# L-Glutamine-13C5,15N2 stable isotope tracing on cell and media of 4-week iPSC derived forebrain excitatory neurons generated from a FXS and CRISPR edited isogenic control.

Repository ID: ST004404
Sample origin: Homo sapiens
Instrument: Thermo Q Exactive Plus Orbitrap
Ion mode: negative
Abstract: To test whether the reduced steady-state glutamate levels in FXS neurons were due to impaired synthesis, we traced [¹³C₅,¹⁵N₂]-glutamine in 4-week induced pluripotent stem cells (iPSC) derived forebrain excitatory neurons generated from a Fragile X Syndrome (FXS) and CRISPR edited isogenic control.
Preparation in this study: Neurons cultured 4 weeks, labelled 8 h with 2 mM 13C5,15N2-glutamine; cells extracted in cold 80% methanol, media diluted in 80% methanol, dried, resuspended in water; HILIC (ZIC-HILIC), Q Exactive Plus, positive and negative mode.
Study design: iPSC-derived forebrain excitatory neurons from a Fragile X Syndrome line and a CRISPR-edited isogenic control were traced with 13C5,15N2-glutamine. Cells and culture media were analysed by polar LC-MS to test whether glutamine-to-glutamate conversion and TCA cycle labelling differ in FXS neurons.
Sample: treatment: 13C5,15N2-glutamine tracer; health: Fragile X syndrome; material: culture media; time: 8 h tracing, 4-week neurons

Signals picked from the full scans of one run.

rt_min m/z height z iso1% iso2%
3.20 189.089 3.3e5 - - -
3.20 123.030 3.3e5 - - -
3.20 84.019 3.3e5 - - -
3.20 174.041 3.2e5 - - -
3.20 137.071 3.2e5 - - -
3.20 119.048 3.2e5 - - -
3.20 126.030 3.1e5 - - -
3.20 226.110 3.0e5 - - -
3.20 231.100 2.9e5 - - -
3.20 125.071 2.9e5 - - -
3.20 100.003 2.9e5 - - -
3.20 278.116 2.8e5 - - -
3.20 141.020 2.7e5 - - -
3.20 227.068 2.7e5 - - -
3.20 155.045 2.7e5 - - -
3.20 96.044 2.7e5 - - -
3.20 164.057 2.7e5 - - -
3.20 240.100 2.6e5 - - -
3.20 195.067 2.5e5 - - -
3.20 153.066 2.4e5 - - -
3.20 246.100 2.4e5 - - -
3.20 188.046 2.4e5 - - -
3.20 249.089 2.4e5 - - -
3.20 182.056 2.3e5 - - -
3.20 234.099 2.3e5 - - -
3.20 259.095 2.2e5 - - -
3.20 199.081 2.2e5 - - -
3.20 239.069 2.1e5 - - -
3.20 204.052 2.0e5 - - -
3.20 181.072 1.9e5 - - -
3.20 265.121 1.9e5 - - -
3.20 194.056 1.9e5 - - -
3.20 103.029 1.9e5 - - -
3.20 201.041 1.8e5 - - -
3.20 254.116 1.8e5 - - -
3.20 229.073 1.7e5 - - -
3.20 120.043 1.7e5 - - -
3.20 238.073 1.7e5 - - -
3.20 126.066 1.7e5 - - -
3.20 235.074 1.7e5 - - -
3.20 120.032 1.6e5 - - -
3.20 185.057 1.6e5 - - -
3.20 228.052 1.5e5 - - -
3.20 156.041 1.3e5 - - -
3.20 298.106 1.2e5 - - -
3.20 234.063 1.2e5 - - -
3.20 261.111 1.1e5 - - -
3.20 243.089 1.1e5 - - -
3.20 265.096 1.0e5 - - -
3.22 308.127 1.3e5 - - -
3.24 82.945 2.7e5 - - -
3.24 106.047 2.6e5 - - -
3.24 135.970 2.2e5 - - -
3.27 95.060 3.5e5 - - -
3.27 176.093 2.7e5 - - -
3.27 225.078 1.2e5 - - -
3.27 305.127 1.2e5 - - -
3.27 242.080 1.0e5 - - -
3.27 323.138 9.9e4 - - -
3.29 146.054 8.5e5 - - -
3.29 155.035 8.2e5 - - -
3.29 133.059 7.8e5 - - -
3.29 100.998 7.8e5 - - -
3.29 96.008 7.4e5 - - -
3.29 142.040 7.2e5 - - -
3.29 178.061 6.7e5 - - -
3.29 115.014 6.1e5 - - -
3.29 110.024 6.0e5 - - -
3.29 143.035 5.8e5 - - -
3.29 98.035 5.8e5 - - -
3.29 94.029 5.8e5 - - -
3.29 158.035 5.7e5 - - -
3.29 230.105 5.6e5 - - -
3.29 229.084 5.6e5 - - -
3.29 115.029 5.6e5 - - -
3.29 135.019 5.4e5 - - -
3.29 137.046 5.3e5 - - -
3.29 151.061 5.2e5 - - -
3.29 97.003 5.1e5 - - -
3.29 92.032 4.7e5 - - -
3.29 180.077 4.6e5 - - -
3.29 201.089 4.5e5 - - -
3.29 213.078 4.3e5 - - -
3.29 109.003 4.3e5 - - -
3.29 217.073 4.1e5 - - -
3.29 197.083 3.9e5 - - -
3.29 144.019 3.8e5 - - -
3.29 153.030 3.8e5 - - -
3.29 170.046 3.8e5 - - -
3.29 257.116 3.7e5 - - -
3.29 149.035 3.7e5 - - -
3.29 172.070 3.5e5 - - -
3.29 269.116 3.5e5 - - -
3.29 187.098 3.5e5 - - -
3.29 212.057 3.5e5 - - -
3.29 108.032 3.5e5 - - -
3.29 189.041 3.2e5 - - -
3.29 266.116 3.2e5 - - -
3.29 106.043 3.1e5 - - -
3.29 217.084 2.9e5 - - -
